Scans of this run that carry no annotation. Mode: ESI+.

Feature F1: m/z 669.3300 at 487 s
181.026 (16), 245.094 (7), 283.109 (11), 313.120 (28), 339.172 (3), 369.183 (97), 383.198 (3), 501.144 (3), 557.207 (52), 613.269 (100), 669.332 (50)

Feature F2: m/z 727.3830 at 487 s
112.954 (4), 140.001 (4), 198.164 (4), 298.973 (5), 369.182 (38), 457.281 (4), 485.680 (4), 502.094 (4), 557.201 (17), 575.928 (6), 613.268 (79), 625.729 (4), 669.331 (100), 719.454 (4), 725.533 (4), 727.387 (9)

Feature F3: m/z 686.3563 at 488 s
184.136 (5), 189.031 (10), 215.065 (5), 223.112 (4), 225.947 (5), 226.061 (12), 230.093 (21), 241.063 (11), 245.093 (24), 252.253 (5), 275.724 (6), 301.773 (5), 369.179 (15), 386.208 (100), 401.208 (80), 453.876 (5), 457.155 (12), 503.272 (4), 557.204 (9), 613.270 (18), 655.874 (6), 669.328 (13)

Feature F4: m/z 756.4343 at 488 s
131.050 (5), 184.802 (5), 210.228 (5), 210.887 (5), 256.237 (5), 278.192 (6), 313.115 (7), 362.049 (5), 369.184 (37), 446.655 (5), 517.119 (5), 557.213 (16), 613.269 (84), 669.331 (100), 722.283 (5)

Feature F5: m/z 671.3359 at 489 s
181.026 (21), 182.029 (5), 189.031 (3), 245.094 (6), 246.097 (4), 283.109 (9), 284.113 (8), 313.120 (20), 314.123 (20), 315.126 (8), 369.183 (51), 370.186 (77), 371.188 (41), 557.206 (8), 558.210 (40), 559.212 (43), 613.267 (7), 614.272 (64), 615.275 (100), 671.338 (60)

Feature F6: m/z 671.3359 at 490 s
369.151 (5), 370.154 (7), 558.195 (7), 559.165 (4), 613.411 (16), 614.291 (100), 615.182 (61)

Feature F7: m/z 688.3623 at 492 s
143.181 (11), 184.073 (100), 249.766 (11), 314.726 (11), 340.950 (12), 376.254 (10), 382.305 (11), 388.212 (20), 400.976 (12), 425.664 (11), 469.126 (10)

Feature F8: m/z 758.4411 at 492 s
669.232 (27), 670.297 (59), 671.271 (100)

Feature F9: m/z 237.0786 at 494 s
99.117 (39), 104.115 (9), 119.133 (5), 123.143 (6), 132.846 (17), 145.924 (11), 151.094 (13), 159.007 (9), 187.061 (13), 194.175 (5), 201.081 (17), 219.121 (100)

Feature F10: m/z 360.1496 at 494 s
142.898 (8), 155.173 (4), 229.287 (3), 236.120 (4), 250.098 (5), 283.079 (81), 300.357 (8), 300.996 (11), 311.150 (100), 313.250 (11), 343.303 (43), 345.354 (6)

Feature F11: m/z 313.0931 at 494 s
91.038 (1), 107.052 (4), 108.051 (1), 109.049 (1), 163.060 (1), 181.025 (1), 207.032 (6), 208.033 (6), 209.029 (7), 210.012 (1), 211.008 (2), 223.027 (6), 224.027 (6), 225.042 (13), 226.043 (16), 227.007 (1), 227.039 (19), 228.022 (1), 229.019 (1), 241.038 (8), 242.038 (10), 243.034 (11), 313.096 (100)

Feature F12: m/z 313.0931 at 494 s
73.055 (20), 83.076 (7), 89.111 (14), 91.049 (6), 165.068 (3), 207.021 (39), 208.060 (52), 208.947 (84), 210.068 (3), 210.882 (4), 222.961 (38), 223.977 (53), 224.978 (100), 226.008 (18), 227.010 (26), 230.949 (5), 241.077 (11), 242.056 (9), 242.947 (23), 257.139 (25), 281.170 (10), 283.018 (4), 295.251 (6), 313.097 (65)

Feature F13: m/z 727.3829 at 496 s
136.954 (5), 195.109 (6), 223.948 (5), 303.772 (5), 342.297 (6), 369.181 (33), 463.675 (6), 557.198 (19), 592.507 (6), 613.270 (68), 623.729 (6), 669.331 (100), 701.096 (6), 724.345 (6)

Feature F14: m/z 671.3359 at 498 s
181.026 (19), 182.029 (5), 245.094 (6), 246.097 (4), 283.109 (8), 284.113 (6), 313.120 (17), 314.123 (16), 315.125 (10), 369.182 (42), 370.185 (65), 371.188 (41), 557.205 (6), 558.210 (32), 559.212 (40), 613.266 (5), 614.272 (48), 615.275 (100), 671.337 (59)

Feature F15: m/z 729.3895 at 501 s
669.382 (4), 670.323 (41), 671.268 (100)

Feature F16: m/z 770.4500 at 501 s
184.069 (3), 633.697 (4), 634.453 (4), 655.922 (5), 659.354 (4), 669.316 (100), 670.353 (7), 685.224 (11), 686.399 (3), 705.403 (3), 707.127 (7), 710.398 (5), 712.317 (6), 717.920 (3), 726.418 (3), 738.832 (4), 751.999 (13), 753.114 (7)

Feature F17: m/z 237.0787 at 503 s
104.139 (32), 105.020 (4), 112.102 (6), 124.936 (7), 133.078 (12), 134.949 (9), 139.116 (4), 139.922 (3), 160.094 (5), 161.153 (4), 171.186 (19), 179.193 (9), 219.034 (100), 220.138 (6)

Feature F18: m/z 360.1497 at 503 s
88.112 (5), 93.087 (8), 110.053 (7), 123.147 (16), 150.075 (10), 179.111 (14), 186.921 (17), 218.975 (6), 225.028 (18), 227.126 (9), 247.982 (7), 256.111 (21), 270.169 (16), 275.030 (17), 283.184 (8), 287.197 (56), 300.837 (30), 309.309 (45), 311.127 (35), 314.309 (13), 317.873 (6), 318.781 (6), 323.964 (7), 330.185 (6), 341.379 (15), 342.390 (64), 343.378 (100), 344.052 (8)

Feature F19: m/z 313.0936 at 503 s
91.038 (1), 107.052 (4), 207.032 (3), 208.031 (2), 209.029 (8), 211.008 (1), 223.028 (3), 224.027 (2), 225.027 (9), 225.041 (10), 226.043 (6), 227.039 (21), 241.037 (5), 242.038 (3), 243.034 (12), 271.165 (1), 313.095 (100)

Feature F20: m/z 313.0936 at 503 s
111.085 (8), 120.986 (4), 139.083 (4), 149.007 (4), 157.127 (13), 181.024 (15), 188.104 (6), 197.207 (4), 207.085 (13), 209.107 (89), 210.134 (3), 211.112 (4), 223.059 (28), 224.129 (16), 225.074 (100), 227.189 (33), 229.265 (6), 231.260 (8), 239.242 (9), 241.167 (11), 243.089 (21), 255.107 (9), 263.181 (9), 282.010 (5), 295.197 (11), 299.352 (19)

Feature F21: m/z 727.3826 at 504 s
100.987 (4), 107.127 (3), 138.100 (4), 233.939 (5), 234.157 (4), 266.040 (3), 285.025 (5), 309.844 (4), 313.146 (4), 369.182 (8), 379.938 (4), 380.130 (3), 481.350 (4), 483.851 (4), 536.524 (4), 557.202 (5), 613.271 (31), 669.330 (100), 727.388 (41)

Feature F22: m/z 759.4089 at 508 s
189.031 (4), 241.062 (9), 245.094 (18), 301.155 (3), 371.198 (5), 401.208 (100), 701.358 (12)

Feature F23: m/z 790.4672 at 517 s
701.326 (20), 702.295 (58), 703.279 (100), 773.463 (4)

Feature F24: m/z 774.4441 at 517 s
189.031 (4), 241.063 (10), 245.093 (19), 301.155 (4), 401.208 (100), 516.401 (3), 591.434 (25), 701.357 (14), 715.426 (10)

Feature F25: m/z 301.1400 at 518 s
240.232 (3), 301.143 (100)

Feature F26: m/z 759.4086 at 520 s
189.031 (4), 241.062 (12), 245.094 (18), 401.208 (100), 701.357 (15)

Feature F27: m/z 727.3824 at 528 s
283.138 (5), 435.276 (4), 444.970 (6), 521.294 (11), 573.839 (6), 624.266 (6), 669.292 (100), 670.206 (5), 692.683 (4)

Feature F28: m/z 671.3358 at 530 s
181.026 (21), 182.029 (6), 189.031 (4), 245.094 (6), 246.097 (5), 283.109 (7), 284.113 (7), 313.119 (20), 314.123 (18), 315.125 (8), 369.182 (53), 370.185 (77), 371.188 (42), 557.204 (10), 558.210 (39), 559.212 (43), 613.269 (7), 614.272 (64), 615.274 (100), 671.338 (62)

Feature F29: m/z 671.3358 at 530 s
369.180 (6), 370.183 (8), 558.217 (7), 559.213 (5), 613.360 (13), 614.310 (100), 615.205 (85)

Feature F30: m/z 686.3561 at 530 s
277.259 (4), 386.179 (3), 456.330 (3), 496.305 (8), 550.346 (4), 570.405 (4), 627.526 (6), 632.365 (8), 636.852 (6), 639.346 (5), 659.272 (6), 668.272 (24), 669.219 (100), 670.374 (7)

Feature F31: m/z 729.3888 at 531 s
614.394 (10), 637.458 (5), 651.197 (4), 669.312 (27), 670.279 (100), 671.405 (16), 711.807 (6)

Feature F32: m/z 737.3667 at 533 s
181.026 (5), 283.108 (5), 313.120 (16), 353.187 (3), 369.182 (52), 557.205 (40), 613.267 (100), 669.331 (64)

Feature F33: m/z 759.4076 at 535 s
101.140 (5), 116.907 (5), 122.013 (5), 127.015 (15), 184.073 (36), 189.029 (6), 197.055 (6), 225.066 (5), 227.068 (71), 241.062 (9), 245.094 (18), 283.261 (7), 354.167 (5), 363.171 (15), 401.208 (100), 409.863 (6), 419.237 (13), 426.676 (6), 502.702 (6), 575.348 (54), 600.737 (6), 626.041 (6), 691.313 (17), 701.355 (31)

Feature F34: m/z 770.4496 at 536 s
102.127 (100), 677.266 (3)

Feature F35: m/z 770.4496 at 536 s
427.872 (11), 487.578 (13), 488.393 (14), 625.379 (15), 649.353 (27), 669.219 (100), 670.223 (13), 671.306 (13), 677.469 (16), 684.402 (42), 685.364 (71), 691.285 (15), 692.436 (18), 693.483 (40), 697.927 (16), 701.778 (11), 702.504 (36), 707.138 (74), 708.492 (18), 710.624 (31), 711.393 (50), 712.367 (26), 719.362 (14), 734.244 (20), 750.557 (15), 751.802 (43), 752.642 (40), 753.578 (22)

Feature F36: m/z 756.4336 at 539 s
613.237 (14), 626.459 (4), 669.224 (100), 671.404 (7), 693.207 (3), 697.536 (8), 698.277 (3), 713.433 (5), 720.177 (5), 738.357 (5), 739.384 (6)

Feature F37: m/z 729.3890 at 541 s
101.967 (60), 148.880 (77), 184.073 (97), 234.982 (74), 334.820 (97), 423.199 (100), 461.443 (91), 541.364 (66), 559.832 (75), 641.542 (86), 644.620 (81), 727.480 (82)

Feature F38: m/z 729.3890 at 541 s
253.091 (10), 267.058 (8), 281.142 (8), 283.144 (19), 327.237 (11), 411.198 (10), 425.211 (8), 447.153 (23), 476.296 (8), 485.189 (10), 541.403 (8), 609.118 (12), 620.714 (10), 626.222 (14), 641.350 (11), 643.516 (11), 644.358 (16), 667.388 (9), 669.204 (83), 670.326 (100), 671.289 (36), 683.150 (12), 693.251 (12), 694.567 (15), 700.246 (11), 710.415 (18), 711.427 (74), 712.388 (30)

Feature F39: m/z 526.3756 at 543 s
183.992 (24), 185.020 (10), 186.052 (5), 506.300 (3), 507.359 (31), 508.319 (100)

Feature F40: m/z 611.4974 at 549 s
219.172 (12), 328.940 (5), 355.111 (19), 356.146 (32), 389.270 (5), 417.458 (19), 418.430 (78), 421.458 (4), 473.247 (7), 517.276 (4), 526.306 (7), 537.130 (7), 543.394 (17), 546.375 (19), 547.671 (5), 548.759 (6), 550.888 (6), 553.558 (20), 554.543 (100), 555.572 (4), 558.451 (61), 560.654 (5), 565.203 (6), 576.452 (9), 579.493 (9), 593.494 (50), 594.418 (25), 602.581 (4)

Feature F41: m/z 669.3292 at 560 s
165.031 (7), 181.026 (3), 195.042 (100), 229.099 (3), 245.094 (4), 307.109 (4), 313.120 (6), 363.172 (15), 369.185 (22), 385.213 (7), 501.143 (4), 557.206 (54), 613.268 (63), 669.330 (21)

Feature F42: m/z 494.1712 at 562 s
115.064 (5), 174.210 (9), 254.295 (6), 305.295 (10), 309.300 (6), 358.247 (6), 376.177 (5), 395.302 (6), 402.159 (8), 409.133 (5), 416.204 (8), 417.320 (6), 431.349 (6), 433.097 (6), 434.225 (10), 436.079 (8), 444.992 (11), 448.077 (5), 449.200 (7), 451.301 (6), 452.342 (8), 458.347 (7), 462.295 (5), 475.284 (29), 476.330 (100), 477.322 (43), 485.033 (12), 485.886 (14)

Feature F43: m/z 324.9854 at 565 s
109.066 (8), 122.978 (8), 136.892 (7), 138.942 (9), 162.985 (7), 171.208 (8), 177.108 (14), 178.978 (5), 181.152 (10), 191.164 (8), 211.148 (6), 227.097 (7), 237.033 (13), 241.233 (6), 243.282 (7), 250.107 (9), 251.235 (12), 265.191 (20), 266.178 (13), 267.215 (14), 279.247 (13), 289.308 (18), 293.217 (26), 297.348 (8), 301.109 (6), 306.158 (18), 307.266 (100), 308.237 (7)

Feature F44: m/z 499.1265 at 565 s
369.248 (4), 439.343 (5), 441.338 (6), 467.363 (6), 480.295 (6), 481.362 (18), 482.277 (100)

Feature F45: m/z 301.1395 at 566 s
100.004 (3), 113.020 (3), 123.090 (5), 124.024 (4), 131.009 (3), 159.201 (3), 177.176 (5), 187.187 (4), 189.134 (3), 209.233 (3), 213.105 (7), 240.191 (83), 245.034 (9), 255.193 (8), 273.239 (4), 283.222 (23), 284.296 (11), 301.136 (100)

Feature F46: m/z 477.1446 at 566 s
109.101 (12), 123.041 (14), 125.862 (9), 136.065 (8), 137.057 (19), 142.947 (24), 153.168 (10), 164.921 (31), 169.125 (9), 211.091 (16), 255.118 (17), 269.134 (13), 284.895 (10), 347.294 (10), 352.885 (10), 357.147 (100), 403.198 (10), 417.373 (18), 437.329 (9), 441.372 (49), 459.383 (38)

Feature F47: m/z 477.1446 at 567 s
137.042 (3), 253.133 (4), 283.243 (3), 329.385 (5), 333.296 (4), 343.228 (4), 345.191 (3), 347.187 (3), 357.227 (8), 389.322 (4), 403.263 (7), 415.289 (5), 417.348 (16), 418.287 (5), 419.285 (6), 420.227 (3), 421.209 (3), 423.391 (4), 431.320 (9), 435.197 (5), 441.288 (32), 445.249 (5), 458.392 (15), 459.279 (100), 460.215 (20)

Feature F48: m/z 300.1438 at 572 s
102.085 (6), 106.117 (3), 114.109 (5), 134.088 (7), 136.092 (17), 137.049 (4), 156.116 (6), 165.050 (4), 178.830 (9), 180.126 (7), 186.098 (4), 195.964 (17), 212.184 (10), 219.052 (7), 220.169 (8), 232.150 (8), 236.005 (9), 240.192 (23), 241.287 (11), 242.919 (19), 254.279 (9), 258.182 (4), 258.940 (7), 282.109 (44), 283.220 (100)

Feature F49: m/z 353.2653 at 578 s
95.088 (10), 109.011 (35), 111.098 (13), 123.027 (26), 125.074 (15), 127.104 (9), 137.137 (14), 165.062 (22), 169.103 (11), 173.218 (12), 179.125 (17), 191.202 (27), 219.225 (10), 220.266 (10), 221.238 (13), 223.059 (7), 230.168 (100), 237.202 (9), 251.252 (14), 265.216 (22), 279.266 (10), 283.121 (16), 293.173 (18), 295.181 (8), 307.247 (11), 311.187 (7), 317.235 (21), 335.228 (96)

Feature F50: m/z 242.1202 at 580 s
81.058 (4), 93.068 (8), 98.038 (7), 110.080 (6), 149.174 (3), 151.098 (10), 152.082 (3), 158.148 (3), 163.994 (7), 165.047 (7), 168.942 (6), 171.162 (7), 182.158 (21), 183.194 (5), 185.190 (4), 187.965 (4), 188.894 (6), 200.127 (16), 207.204 (4), 224.074 (100), 225.183 (32)

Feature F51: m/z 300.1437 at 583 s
69.094 (5), 107.025 (3), 109.048 (11), 114.065 (9), 125.144 (11), 140.985 (6), 155.091 (6), 160.014 (4), 169.194 (11), 171.150 (4), 176.061 (37), 199.843 (4), 205.090 (6), 212.136 (7), 223.088 (10), 225.014 (15), 229.197 (4), 236.149 (8), 240.036 (36), 240.741 (3), 242.202 (6), 245.107 (5), 254.119 (26), 258.203 (5), 270.803 (16), 282.243 (76), 283.221 (100), 284.324 (4)

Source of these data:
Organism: Homo sapiens
Acquired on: LTQ Velos ETD
Study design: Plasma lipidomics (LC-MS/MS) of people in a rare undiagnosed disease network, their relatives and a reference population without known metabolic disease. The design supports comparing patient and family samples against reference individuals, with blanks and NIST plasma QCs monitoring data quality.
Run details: clinical group: undiagnosed disease network participant (proband or relative); method: LC-MS/MS lipidomics positive mode; material: blood plasma
Title: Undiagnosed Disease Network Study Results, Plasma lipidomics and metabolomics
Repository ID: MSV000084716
